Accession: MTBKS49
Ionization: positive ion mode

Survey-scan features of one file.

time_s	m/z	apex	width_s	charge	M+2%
97	453.837	4.2e1	9	-	-
97	451.842	3.2e1	10	-	-
98	378.839	2.5e1	5	-	-
98	386.842	3.1e1	5	-	-
99	255.987	8.0e1	9	-	-
99	231.971	7.7e1	6	-	-
99	277.029	5.7e1	10	-	-
99	214.966	5.4e1	7	-	-
99	258.985	4.7e1	5	-	-
99	271.006	2.6e1	2	-	-
99	144.962	2.6e1	3	-	-
99	149.020	2.5e1	3	-	-
99	147.936	5.3e1	3	-	-
99	453.848	4.6e1	6	-	-
99	382.839	3.7e1	15	-	-
100	233.968	5.2e1	6	-	-
100	450.846	4.9e1	7	-	-
100	256.126	3.3e1	12	-	-
100	116.954	3.2e1	4	-	-
100	322.969	3.1e1	3	-	-
100	306.950	2.9e1	7	-	-
100	224.968	7.9e1	9	-	-
100	452.837	4.5e1	6	-	-
100	454.842	4.1e1	11	-	-
100	455.840	3.9e1	7	-	-
100	446.889	2.6e1	6	-	-
100	226.965	2.5e1	5	-	-
100	364.967	2.5e1	5	-	-
101	169.973	9.1e1	9	-	-
101	185.970	1.0e2	9	-	-
101	252.971	9.4e1	5	-	-
101	255.992	6.1e1	5	-	-
101	229.967	5.0e1	2	-	-
101	261.055	3.0e1	10	-	-
102	236.951	3.2e1	8	-	-
102	291.968	3.0e1	4	-	-
102	339.813	2.4e1	8	-	-
103	379.836	2.9e1	12	-	-
103	381.834	2.6e1	15	-	-
103	188.947	2.8e1	5	-	-
104	142.990	7.9e1	43	-	-
104	227.977	3.3e1	3	-	-
105	139.985	8.9e1	7	-	-
105	138.972	4.5e1	3	-	-
105	380.841	4.5e1	5	-	-
105	146.062	3.0e1	3	-	-
105	149.021	2.4e1	9	-	-
106	270.093	7.5e1	4	-	-
106	124.037	3.2e1	3	-	-
106	139.987	8.1e1	11	-	-
106	386.835	3.7e1	16	-	-
106	177.053	3.7e1	36	-	-
106	223.060	2.3e1	3	-	-
107	384.831	3.8e1	7	-	-
107	300.863	2.6e1	4	-	-
107	102.127	2.3e1	8	-	-
107	149.935	4.5e1	5	-	-
107	116.949	2.8e1	6	-	-
107	136.071	2.6e1	3	-	-
108	116.953	4.9e1	15	-	-
108	385.834	3.6e1	8	-	-
108	231.967	3.1e1	7	-	-
109	182.961	9.2e1	55	-	-
109	289.973	5.5e1	8	-	-
109	385.123	3.1e1	4	-	-
109	213.970	7.5e1	5	-	-
109	383.839	3.9e1	7	-	-
109	201.973	2.8e1	11	-	-
110	256.993	2.9e1	5	-	-
110	236.940	2.4e1	4	-	-
110	165.052	7.3e1	5	-	-
110	136.074	4.1e1	4	-	-
110	147.044	2.5e1	3	-	-
111	189.955	2.3e1	4	-	-
112	173.981	5.1e1	4	-	-
112	298.081	2.3e1	5	-	-
112	385.842	3.5e1	5	-	-
112	188.975	3.0e1	7	-	-
113	318.062	6.5e1	6	-	-
113	380.836	5.0e1	15	-	-
113	161.969	2.8e1	23	-	-
113	100.960	2.9e1	6	-	-
114	384.837	4.6e1	5	-	-
114	383.839	4.2e1	5	-	-
114	119.959	2.6e1	11	-	-
115	147.931	5.5e1	4	-	-
115	382.836	5.5e1	9	-	-
115	281.047	4.1e1	5	-	-
115	156.976	2.9e1	4	-	-
117	381.836	3.6e1	9	-	-
117	265.978	3.4e1	4	-	-
117	223.066	2.6e1	7	-	-
117	142.960	2.5e1	11	-	-
117	192.050	8.7e1	2	-	-
117	505.985	7.2e1	3	-	-
117	428.026	5.3e1	2	-	-
117	116.958	4.1e1	9	-	-
118	210.057	7.3e1	3	-	-
118	160.078	5.9e1	3	-	-
118	178.988	3.5e1	12	-	-
119	306.096	5.0e1	3	-	-
119	147.046	4.8e1	4	-	-
120	152.055	3.6e1	4	-	-
120	284.095	2.7e1	3	-	-
120	146.954	2.5e1	16	-	-
120	380.832	4.3e1	7	-	-
121	149.931	4.5e1	14	-	-
121	114.072	2.4e1	5	-	-
122	383.835	5.4e1	23	-	-
122	178.990	4.1e1	15	-	-
122	281.051	3.7e1	10	-	-
123	128.950	6.4e1	31	1	-
123	125.964	6.4e1	65	-	-
123	133.974	4.2e1	24	-	-
123	379.834	2.9e1	6	-	-
123	201.971	2.5e1	18	-	-
124	130.966	5.8e1	36	-	-
125	281.046	3.7e1	6	-	-
125	126.967	3.2e1	12	-	-
125	147.937	7.0e1	4	-	-
125	298.082	2.9e1	12	-	-
125	100.959	2.8e1	4	-	-
126	195.065	4.9e1	5	-	-
126	188.975	2.6e1	9	-	-
127	177.054	4.0e1	17	-	-
127	300.860	2.4e1	4	-	-
127	185.984	2.3e1	4	-	-
129	380.835	5.9e1	6	-	-
129	428.191	3.0e1	3	-	-
129	139.987	9.0e1	90	-	-
129	159.964	2.7e1	6	-	-
130	384.837	4.9e1	16	-	-
130	133.972	3.5e1	6	-	-
130	385.837	3.0e1	4	-	-
130	377.833	2.8e1	5	-	-
130	154.966	8.6e1	69	-	-
130	112.016	2.6e1	6	-	-
131	140.951	7.3e1	28	-	-
131	149.932	4.9e1	10	-	-
131	149.021	2.8e1	9	-	-
132	116.968	2.6e1	5	-	-
132	223.063	3.0e1	10	-	-
132	378.833	2.5e1	4	-	-
133	182.964	7.0e1	9	-	-
133	267.892	2.8e1	4	-	-
133	156.966	2.5e1	6	-	-
135	538.121	5.5e1	4	-	-
135	384.840	3.1e1	4	-	-
135	149.025	2.9e1	6	-	-
135	286.133	5.9e1	3	-	-
136	185.983	3.1e1	7	-	-
137	156.138	4.5e1	4	-	-
137	101.043	3.5e1	7	-	-
138	186.978	9.2e1	3	-	-
138	229.996	3.6e1	5	-	-
138	441.054	3.2e1	4	-	-
138	439.057	7.0e1	4	-	-
138	386.836	3.6e1	9	-	-
138	165.998	2.9e1	5	-	-
138	388.834	2.9e1	7	-	-
139	184.015	4.1e1	6	-	-
139	403.006	2.8e1	3	-	-
139	262.988	2.8e1	4	-	-
139	290.979	2.7e1	5	-	-
139	129.034	5.5e1	6	-	-
139	249.979	4.9e1	3	-	-
139	180.018	4.8e1	4	-	-
139	384.835	3.7e1	5	-	-
139	144.966	2.9e1	5	-	-
140	182.959	6.3e1	4	-	-
140	131.010	4.8e1	6	-	-
140	168.046	4.4e1	4	-	-
140	371.123	3.6e1	2	-	-
140	209.042	9.8e1	2	-	-
140	161.968	2.6e1	13	-	-
141	193.003	5.4e1	5	-	-
141	180.063	5.3e1	3	-	-
142	149.930	5.6e1	6	-	-
142	164.068	4.3e1	3	-	-
142	189.991	3.1e1	4	-	-
142	126.969	3.1e1	5	-	-
142	382.838	4.8e1	13	-	-
142	385.838	3.4e1	7	-	-
142	149.020	2.8e1	8	-	-
143	297.076	5.3e1	9	-	-
143	178.989	4.1e1	15	-	-
143	119.960	3.0e1	6	-	-
143	118.962	2.4e1	5	-	-
144	128.951	6.6e1	96	-	-
144	379.837	3.2e1	7	-	-
144	298.854	2.4e1	5	-	-
144	298.081	2.3e1	5	-	-
144	388.841	2.3e1	4	-	-
146	266.147	4.5e1	3	-	-
146	133.976	4.1e1	8	-	-
146	236.943	3.0e1	4	-	-
147	387.103	2.8e1	4	-	-
148	382.834	4.2e1	17	-	-
149	147.937	5.3e1	6	-	-
149	281.047	2.5e1	7	-	-
149	131.048	4.5e1	3	-	-
149	224.057	3.0e1	5	-	-
150	417.118	4.8e1	3	-	-
150	313.968	2.5e1	4	-	-
150	299.061	2.7e1	4	-	-
151	130.965	6.0e1	13	-	-
151	100.959	3.8e1	24	-	-
151	367.089	3.1e1	5	-	-
151	369.102	3.0e1	4	-	-
151	534.959	9.6e1	7	-	-
151	536.961	8.5e1	6	-	-
151	519.970	6.0e1	8	-	-
151	177.053	4.9e1	23	-	-
151	297.081	4.4e1	9	-	-
151	368.080	3.8e1	8	-	-
151	236.943	3.3e1	4	-	-
151	178.048	3.1e1	6	-	-
151	526.963	3.0e1	8	-	-
151	237.029	2.4e1	6	-	-
151	205.040	2.4e1	8	-	-
152	319.995	4.3e1	8	-	-
152	145.049	3.4e1	9	-	-
152	385.840	3.1e1	5	-	-
152	532.962	2.7e1	9	-	-
153	297.079	5.4e1	15	-	-
153	163.983	2.9e1	5	-	-
153	186.982	6.3e1	5	-	-
153	130.969	4.6e1	3	-	-
153	271.875	3.1e1	4	-	-
153	118.958	2.4e1	13	-	-
154	265.994	9.9e1	4	-	-
154	269.883	3.1e1	5	-	-
154	223.985	2.7e1	6	-	-
154	135.966	2.3e1	8	-	-
155	384.007	6.2e1	3	-	-
155	169.047	5.2e1	3	-	-
155	387.007	2.9e1	5	-	-
155	119.960	2.9e1	6	-	-
155	151.037	2.4e1	5	-	-
155	186.955	8.2e1	4	-	-
155	178.087	7.0e1	4	-	-
155	194.082	4.6e1	3	-	-
155	379.835	2.4e1	9	-	-
156	385.836	4.0e1	4	-	-
157	298.080	2.5e1	3	-	-
158	147.937	6.3e1	5	-	-
158	377.839	2.6e1	9	-	-
159	380.836	5.2e1	13	-	-
159	309.979	4.9e1	4	-	-
159	307.969	4.7e1	4	-	-
159	149.021	3.0e1	16	-	-
159	140.950	7.9e1	35	-	-
159	142.988	5.5e1	29	-	-
159	193.010	3.8e1	3	-	-
160	119.958	3.4e1	17	-	-
161	179.030	4.9e1	4	-	-
161	281.049	2.7e1	7	-	-
161	382.837	4.6e1	22	-	-
161	116.953	2.3e1	4	-	-
162	471.095	8.2e1	4	-	-
162	384.836	4.4e1	14	-	-
163	471.103	8.0e1	3	-	-
163	524.135	4.0e1	3	-	-
164	112.955	2.5e1	5	-	-
164	147.933	6.3e1	5	-	-
164	188.973	2.5e1	5	-	-
166	126.967	2.6e1	4	-	-
167	154.966	8.5e1	19	-	-
167	296.002	7.3e1	3	-	-
167	223.983	2.4e1	5	-	-
167	238.090	7.3e1	3	-	-
167	188.109	5.8e1	5	-	-
167	250.000	4.9e1	3	-	-
167	534.018	4.7e1	3	-	-
167	581.163	3.9e1	2	-	-
167	456.055	2.5e1	4	-	-
167	185.984	2.4e1	5	-	-
168	220.079	7.3e1	3	-	-
168	319.122	7.0e1	2	-	-
168	371.021	5.8e1	3	-	-
168	400.139	4.6e1	5	-	-
168	294.008	3.5e1	3	-	-
168	108.964	2.6e1	4	-	-
169	386.832	3.5e1	2	-	-
169	156.968	2.9e1	5	-	-
170	140.995	8.2e1	4	-	-
170	385.833	3.0e1	15	-	-
170	281.051	3.1e1	5	-	-
171	186.954	9.6e1	2	-	-
172	335.105	3.4e1	3	-	-
172	386.840	3.2e1	6	-	-
172	236.937	2.5e1	6	-	-
172	147.936	7.1e1	11	-	-
172	126.968	3.2e1	6	-	-
173	149.024	3.5e1	11	-	-
174	102.091	2.4e1	23	-	-
174	281.047	2.6e1	5	-	-
175	246.971	1.0e2	4	-	-
175	246.975	1.0e2	4	-	-
175	157.974	6.3e1	2	-	-
175	159.966	4.5e1	7	-	-
175	284.990	4.5e1	3	-	-
175	244.974	3.8e1	2	-	-
175	119.960	2.9e1	11	-	-
175	388.842	2.7e1	6	-	-
175	135.970	2.4e1	13	-	-
176	130.966	5.7e1	29	-	-
176	119.956	2.8e1	12	-	-
177	177.050	4.5e1	14	-	-
177	378.835	2.7e1	6	-	-
177	379.842	2.5e1	7	-	-
177	386.832	4.1e1	3	-	-
177	155.972	2.6e1	8	-	-
177	126.965	2.4e1	4	-	-
178	142.992	5.6e1	8	-	-
178	380.839	4.9e1	14	-	-
178	471.191	4.7e1	5	-	-
178	108.962	2.6e1	15	-	-
178	114.956	4.6e1	4	-	-
178	100.955	2.9e1	8	-	-
179	178.987	4.3e1	10	-	-
179	149.021	2.7e1	16	-	-
179	379.834	2.5e1	9	-	-
181	178.990	4.8e1	27	-	-
181	380.834	4.6e1	4	-	-
181	382.834	4.3e1	13	-	-
181	469.131	3.2e1	4	-	-
181	381.840	2.9e1	4	-	-
182	142.988	5.0e1	5	-	-
182	281.051	3.2e1	16	-	-
182	126.968	2.7e1	5	-	-
183	114.959	6.5e1	9	-	-
183	133.974	5.0e1	51	-	-
183	477.975	3.3e1	5	-	-
183	135.972	2.3e1	3	-	-
184	186.954	8.0e1	6	-	-
184	118.960	2.4e1	3	-	-
185	381.066	9.8e1	3	-	-
185	382.840	4.2e1	7	-	-
185	147.936	6.4e1	5	-	-
185	116.956	3.0e1	5	-	-
186	385.833	2.8e1	2	-	-
186	108.960	2.6e1	9	-	-
187	133.976	4.3e1	4	-	-
187	119.958	3.0e1	20	-	-
187	185.986	2.8e1	7	-	-
187	339.984	7.9e1	3	-	-
188	388.995	1.0e2	3	-	-
188	154.024	7.6e1	3	-	-
188	177.054	4.4e1	26	-	-
188	626.049	3.2e1	3	-	-
188	155.030	3.1e1	4	-	-
188	136.016	2.5e1	3	-	-
188	209.090	7.8e1	3	-	-
188	192.061	5.8e1	3	-	-
188	382.013	5.8e1	3	-	-
188	423.025	3.4e1	4	-	-
189	146.061	3.1e1	8	-	-
189	445.020	9.7e1	4	-	-
189	413.132	8.9e1	3	-	-
189	486.047	5.6e1	4	-	-
189	383.834	3.4e1	8	-	-
190	191.032	6.3e1	3	-	-
190	140.046	5.5e1	2	-	-
190	406.130	2.9e1	4	-	-
190	118.964	2.6e1	6	-	-
190	158.081	2.4e1	2	-	-
190	116.966	2.3e1	6	-	-
190	305.984	3.5e1	3	-	-
190	207.060	3.2e1	3	-	-
191	307.163	6.8e1	2	-	-
191	422.135	3.3e1	3	-	-
191	126.968	2.3e1	4	-	-
191	300.857	2.3e1	4	-	-
191	118.958	2.4e1	4	-	-
192	297.078	4.0e1	29	-	-
192	119.954	3.1e1	4	-	-
193	381.831	2.7e1	11	-	-
193	124.960	2.4e1	11	-	-
194	112.014	3.1e1	25	-	-
195	116.961	3.2e1	7	-	-
196	147.935	7.3e1	27	-	-
196	114.959	6.2e1	75	-	-
196	279.129	7.0e1	2	-	-
196	380.836	4.1e1	18	-	-
198	154.965	8.2e1	101	-	-
198	383.837	3.8e1	13	-	-
198	382.837	3.7e1	9	-	-
199	190.046	4.1e1	4	-	-
199	381.135	5.2e1	3	-	-
199	549.023	5.1e1	3	-	-
199	184.111	4.7e1	3	-	-
199	218.118	4.2e1	4	-	-
199	375.976	2.4e1	3	-	-
199	463.071	2.3e1	2	-	-
200	554.021	5.8e1	4	-	-
200	350.092	4.2e1	3	-	-
200	236.947	4.1e1	6	-	-
200	351.095	3.8e1	4	-	-
200	423.024	2.7e1	5	-	-
